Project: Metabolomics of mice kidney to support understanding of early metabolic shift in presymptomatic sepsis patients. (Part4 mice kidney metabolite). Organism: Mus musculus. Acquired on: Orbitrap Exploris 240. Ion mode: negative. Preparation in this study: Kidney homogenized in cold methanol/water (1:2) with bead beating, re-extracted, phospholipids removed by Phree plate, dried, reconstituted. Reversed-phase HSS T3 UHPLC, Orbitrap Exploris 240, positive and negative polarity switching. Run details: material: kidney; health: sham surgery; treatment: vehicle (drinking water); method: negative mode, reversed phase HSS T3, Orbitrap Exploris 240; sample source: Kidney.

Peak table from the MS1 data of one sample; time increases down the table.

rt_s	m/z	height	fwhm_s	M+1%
364	350.172	7.4e4	4	-
364	370.121	6.7e4	3	-
364	688.280	6.7e4	2	-
364	584.758	3.2e5	3	57
364	407.143	1.9e5	3	-
364	350.021	1.8e5	3	-
364	339.992	1.7e5	3	-
364	820.721	1.4e5	3	156
364	318.167	1.3e5	3	-
364	448.137	1.1e5	4	-
364	438.073	1.0e5	3	-
364	473.187	9.1e4	3	-
364	351.028	9.0e4	2	-
364	375.968	8.0e4	3	-
364	545.262	7.5e4	3	-
364	422.192	7.4e4	3	-
364	428.044	6.7e4	3	-
364	395.170	6.3e4	3	-
365	171.012	2.2e5	3	-
366	334.144	2.8e5	3	-
366	212.002	1.3e5	3	-
366	392.107	1.2e5	3	-
366	423.037	1.1e5	3	-
366	770.417	9.4e4	3	41
366	416.165	8.4e4	4	-
366	302.172	3.3e5	3	-
366	582.289	2.6e5	3	31
366	487.252	1.5e5	3	-
366	465.097	1.5e5	3	-
366	455.069	1.4e5	3	-
366	602.262	1.1e5	3	-
366	684.332	1.1e5	3	-
366	387.189	1.1e5	3	-
366	375.171	1.0e5	3	-
366	457.065	9.4e4	2	-
366	318.149	7.9e4	3	-
367	292.130	5.3e5	3	-
367	354.020	2.7e5	3	-
367	558.236	2.5e5	4	25
367	548.207	2.1e5	2	37
367	355.028	2.1e5	3	-
367	329.081	2.0e5	3	-
367	319.052	1.7e5	3	-
367	357.251	1.7e5	3	-
367	356.018	1.7e5	3	-
367	269.067	1.6e5	3	-
367	343.149	1.4e5	5	17
367	357.025	1.3e5	3	-
367	366.180	1.2e5	3	-
367	297.143	1.0e5	5	-
367	393.199	9.9e4	3	-
367	505.232	9.8e4	4	-
367	475.126	9.3e4	3	-
367	475.011	8.6e4	2	-
367	688.366	8.5e4	3	-
367	370.084	7.6e4	5	-
367	331.081	6.6e4	3	-
368	674.343	2.1e5	3	79
368	599.317	1.2e5	3	82
368	320.162	1.1e5	3	-
368	230.153	6.5e4	4	-
368	221.093	4.9e5	3	13
368	156.067	3.5e5	3	-
368	406.050	2.0e5	3	-
368	491.291	1.7e5	3	-
368	329.183	1.5e5	5	-
368	375.121	1.4e5	3	-
368	504.231	1.4e5	3	-
368	518.320	1.4e5	4	-
368	324.133	1.2e5	4	-
368	351.152	1.2e5	3	-
368	396.022	1.1e5	3	-
368	258.146	1.0e5	3	-
368	315.117	1.0e5	5	-
368	394.198	7.9e4	3	-
368	460.155	6.8e4	3	-
368	385.993	6.4e4	2	-
369	875.420	3.2e5	3	111
369	408.178	2.7e5	3	-
369	274.120	2.3e5	3	-
369	116.035	1.9e5	3	-
369	390.171	9.1e4	3	-
369	245.114	8.8e4	4	-
370	348.005	3.6e5	3	-
370	349.013	3.0e5	3	22
370	485.225	2.6e5	3	21
370	260.104	2.5e5	3	-
370	300.193	2.5e5	3	-
370	227.140	2.1e5	15	13
370	717.332	1.7e5	3	67
370	630.384	1.6e5	3	-
370	271.070	1.4e5	3	-
370	286.177	1.4e5	4	-
370	338.984	1.3e5	3	-
370	832.347	1.3e5	3	64
370	532.163	1.2e5	3	-
370	431.288	1.1e5	5	-
370	350.172	9.0e4	3	-
370	414.185	8.5e4	2	-
370	394.010	7.2e4	3	-
370	417.000	6.8e4	3	-
370	145.051	3.6e5	3	-
370	642.322	3.2e5	3	31
370	318.167	2.8e5	3	-
370	525.766	2.5e5	3	52
370	366.215	2.3e5	3	-
370	346.209	2.2e5	3	-
370	385.257	1.8e5	3	-
370	378.167	1.4e5	3	-
370	372.214	1.3e5	3	-
370	451.169	1.2e5	2	-
370	552.782	1.2e5	3	-
371	859.407	2.4e5	3	80
371	380.146	1.1e5	3	-
371	432.160	7.9e4	3	-
371	142.051	7.6e4	3	-
372	117.056	3.0e5	3	-
372	380.031	2.7e5	3	-
372	509.213	2.5e5	3	23
372	370.002	1.7e5	3	-
372	587.230	1.1e5	3	-
372	335.034	1.0e5	3	-
372	809.956	9.1e4	3	67
372	536.233	9.0e4	3	-
372	359.974	7.7e4	3	-
372	148.044	7.1e4	3	-
372	371.999	6.5e4	3	-
372	364.036	5.1e5	3	-
372	354.007	4.4e5	3	-
372	221.093	4.4e5	3	-
372	672.348	2.5e5	3	43
372	365.044	2.2e5	3	-
372	355.015	2.2e5	3	-
372	389.984	1.7e5	3	-
372	333.107	1.7e5	3	-
372	620.135	1.6e5	3	-
372	840.506	1.4e5	3	-
372	390.992	1.4e5	3	-
372	590.124	1.4e5	3	-
372	356.004	1.3e5	3	-
372	391.981	1.2e5	3	-
372	325.005	1.1e5	3	-
372	338.149	9.9e4	4	-
372	392.989	9.4e4	3	-
372	464.089	9.2e4	3	-
372	417.165	8.1e4	2	-
372	360.981	8.1e4	3	-
372	277.935	8.0e4	3	-
372	401.094	7.5e4	3	-
372	189.077	7.2e4	3	-
372	367.044	7.0e4	3	-
372	328.115	6.5e4	3	-
372	915.444	6.4e4	3	-
373	691.817	4.4e5	3	63
373	274.986	2.9e5	3	-
373	319.984	2.5e5	4	-
373	423.202	2.5e5	4	21
373	254.928	2.2e5	3	10
373	517.288	2.1e5	3	-
373	272.162	2.1e5	3	-
373	259.130	1.9e5	3	-
373	770.851	1.5e5	3	102
373	359.043	1.5e5	3	-
373	309.955	1.2e5	3	-
373	197.043	1.1e5	4	-
373	389.223	1.1e5	3	-
373	214.033	1.0e5	3	-
373	269.984	9.3e4	3	-
373	360.178	9.3e4	3	-
373	316.151	9.2e4	5	-
373	733.388	8.9e4	3	-
373	420.916	8.7e4	4	-
373	228.981	8.3e4	3	-
373	399.189	7.8e4	3	-
373	287.964	7.5e4	3	-
373	306.004	7.5e4	4	-
373	220.967	7.3e4	3	-
373	266.954	7.2e4	4	-
373	342.973	6.6e4	4	-
373	371.230	6.5e4	5	-
373	218.952	6.5e4	4	-
373	501.218	3.2e5	4	24
373	158.082	2.4e5	3	-
373	470.226	2.4e5	3	-
373	388.172	1.8e5	3	-
373	392.183	1.7e5	3	27
373	712.437	1.7e5	2	-
373	582.363	1.3e5	3	-
373	450.221	1.1e5	4	-
373	798.917	1.1e5	3	99
373	387.225	8.1e4	4	-
373	619.751	7.5e4	3	-
373	527.284	7.5e4	3	-
373	336.157	6.7e4	4	-
374	574.303	1.7e5	2	-
374	827.500	1.6e5	3	42
374	242.049	1.3e5	3	-
374	822.461	8.0e4	3	-
374	704.376	6.7e4	3	-
375	322.118	4.8e5	3	-
375	400.134	4.8e5	3	14
375	302.172	3.5e5	3	-
375	432.193	2.7e5	3	-
375	254.115	2.1e5	3	-
375	349.136	1.5e5	3	-
375	324.115	1.5e5	3	-
375	396.022	1.2e5	3	-
375	416.165	1.1e5	5	-
375	754.320	6.3e4	3	65
375	322.141	3.7e5	3	14
375	425.181	2.8e5	3	31
375	330.167	2.3e5	5	15
375	600.300	2.0e5	3	-
375	406.050	1.8e5	3	-
375	312.193	1.7e5	3	-
375	387.189	1.5e5	3	-
375	460.191	1.2e5	3	-
375	364.151	1.0e5	3	-
375	382.175	9.9e4	3	-
375	315.096	9.5e4	3	-
375	392.031	8.7e4	3	-
375	375.120	8.3e4	3	-
375	436.134	8.3e4	3	-
375	366.180	7.7e4	3	-
375	775.385	7.2e4	2	-
375	458.262	7.1e4	3	-
376	503.197	2.9e5	3	-
376	605.258	2.8e5	3	29
376	759.890	1.7e5	3	67
376	785.417	1.7e5	3	-
376	217.866	1.2e5	6	-
376	452.201	1.2e5	3	-
376	127.870	1.2e5	9	-
376	389.204	1.1e5	3	-
376	488.273	8.8e4	3	-
376	332.183	8.2e4	3	-
376	352.151	7.6e4	3	-
377	827.402	3.3e5	3	83
377	215.869	2.0e5	7	-
377	125.873	2.0e5	6	-
377	753.474	1.5e5	3	-
377	211.918	1.3e5	7	-
377	429.235	1.2e5	4	-
377	245.013	7.0e4	3	-
378	279.099	4.5e5	3	13
378	261.088	3.2e5	3	15
378	500.309	1.9e5	3	-
378	599.228	1.2e5	3	-
378	586.271	1.1e5	2	-
378	727.371	1.0e5	4	65
378	92.920	6.5e4	7	-
378	401.204	5.3e5	3	19
378	273.146	3.7e5	3	15
378	314.172	2.1e5	3	-
378	748.359	2.1e5	3	116
378	300.193	1.5e5	3	-
378	372.214	1.5e5	3	-
378	311.943	1.1e5	3	-
378	358.198	9.8e4	3	-
378	369.178	9.7e4	3	-
378	330.203	9.6e4	3	-
378	796.420	7.2e4	3	-
378	380.146	6.7e4	3	-
378	464.229	6.5e4	3	-
379	692.293	2.6e5	3	-
379	733.847	2.4e5	3	81
379	721.366	9.5e4	3	-
379	542.245	6.5e4	5	-
379	329.081	5.1e5	3	12
379	343.148	4.4e5	3	12
379	354.020	3.4e5	3	-
379	297.143	3.3e5	3	-
379	319.052	3.0e5	3	-
379	220.065	2.9e5	3	-
379	407.193	2.7e5	3	-
379	355.028	2.6e5	3	-
379	356.017	2.1e5	3	-
379	328.073	2.0e5	3	-
379	230.153	2.0e5	3	-
379	370.084	1.9e5	3	-
379	357.025	1.7e5	3	-
379	388.245	1.7e5	3	-
379	357.251	1.6e5	3	-
379	500.284	1.5e5	3	-
379	345.125	1.5e5	3	-
379	372.083	1.4e5	3	-
379	265.133	1.4e5	3	-
379	397.068	1.3e5	3	-
379	475.011	1.3e5	3	-
379	185.166	1.2e5	3	-
379	403.220	1.2e5	3	-
379	515.238	1.1e5	3	-
379	387.055	1.0e5	3	-
379	318.044	1.0e5	3	-
379	676.295	9.6e4	3	-
379	321.049	8.3e4	3	-
379	314.133	8.0e4	3	-
379	112.988	7.7e4	4	-
379	358.083	7.5e4	3	-
379	362.054	7.5e4	3	-
379	442.065	6.7e4	3	-
380	458.298	4.8e5	3	-
380	293.151	4.2e5	3	-
380	480.208	1.4e5	3	-
380	365.130	1.4e5	3	-
380	333.077	6.8e4	3	-
380	498.341	6.6e4	5	-
381	862.868	2.2e5	2	83
381	492.197	2.0e5	3	-
381	652.840	1.8e5	3	62
381	947.999	1.6e5	2	89
381	254.013	1.3e5	3	-
381	419.194	8.7e4	3	-
381	456.294	8.1e4	3	-
381	516.231	7.7e4	3	-
381	165.019	3.3e5	5	9
381	676.324	2.3e5	3	103
381	290.115	2.1e5	3	-
381	618.816	1.9e5	3	63
381	724.880	1.8e5	3	72
381	228.088	1.2e5	3	-
381	380.183	1.0e5	3	-
381	910.464	8.6e4	3	-
381	710.316	7.5e4	2	-
382	458.226	5.4e5	3	20
382	779.378	3.3e5	3	80
382	819.429	3.1e5	3	92
382	625.819	2.1e5	3	73
382	121.029	1.4e5	6	-
382	572.219	9.6e4	3	-
382	431.194	8.8e4	3	-
382	387.225	8.7e4	4	-
382	427.173	7.0e4	3	-
383	317.126	2.3e5	3	-
383	138.056	1.4e5	3	-
383	408.062	1.3e5	3	-
383	260.150	1.3e5	3	-
383	652.771	1.2e5	3	49
383	485.223	1.1e5	3	-
383	472.278	8.4e4	3	-
383	407.207	8.1e4	3	-
383	969.465	7.9e4	3	44
383	478.181	1.7e5	3	-
383	327.135	1.4e5	3	-
383	447.224	1.3e5	3	-
383	331.141	1.2e5	3	-
383	595.271	1.2e5	3	-
383	561.217	1.2e5	3	-
383	449.204	1.1e5	3	-
383	260.104	1.1e5	3	-
383	959.945	9.4e4	3	94
383	214.108	9.0e4	5	-
383	515.197	9.0e4	3	-
383	664.802	8.2e4	3	-
383	778.385	7.5e4	3	64
383	371.230	6.9e4	5	-
383	415.220	6.8e4	5	-
384	401.204	2.7e5	3	-
384	444.196	2.6e5	3	25
384	293.114	1.2e5	3	-
384	570.271	9.5e4	3	-
384	431.215	9.3e4	3	-
384	376.209	9.0e4	3	-
384	574.217	8.3e4	3	-
384	496.200	7.9e4	3	-
385	685.320	2.6e5	3	56
385	627.803	2.2e5	3	72
385	913.434	1.7e5	3	84
385	274.120	1.3e5	3	-
385	486.222	1.1e5	3	-
385	394.111	1.0e5	3	-
385	872.950	9.8e4	3	80
385	547.256	5.1e5	3	-
385	625.297	3.8e5	3	-
385	304.130	2.8e5	3	-
385	703.314	2.2e5	3	30
385	300.193	2.1e5	3	-
385	358.198	1.9e5	3	-
385	635.326	1.7e5	3	-
385	589.320	1.4e5	3	-
385	344.219	1.3e5	4	-
385	375.121	1.2e5	3	-
385	391.115	1.2e5	3	-
385	406.050	1.2e5	2	-
385	334.177	1.2e5	2	-
385	652.316	1.2e5	3	-
385	627.295	9.9e4	3	-
385	277.123	9.8e4	3	-
385	592.303	9.5e4	3	-
385	699.405	9.0e4	2	-
385	336.170	8.8e4	4	-
385	414.186	8.2e4	3	-
385	421.681	6.7e4	3	-
386	541.372	1.9e5	3	-
386	844.369	1.8e5	3	43
386	558.220	1.5e5	3	-
386	175.061	1.1e5	3	-
386	967.475	1.0e5	3	130
386	428.194	8.2e4	4	-
386	519.208	7.3e4	3	-
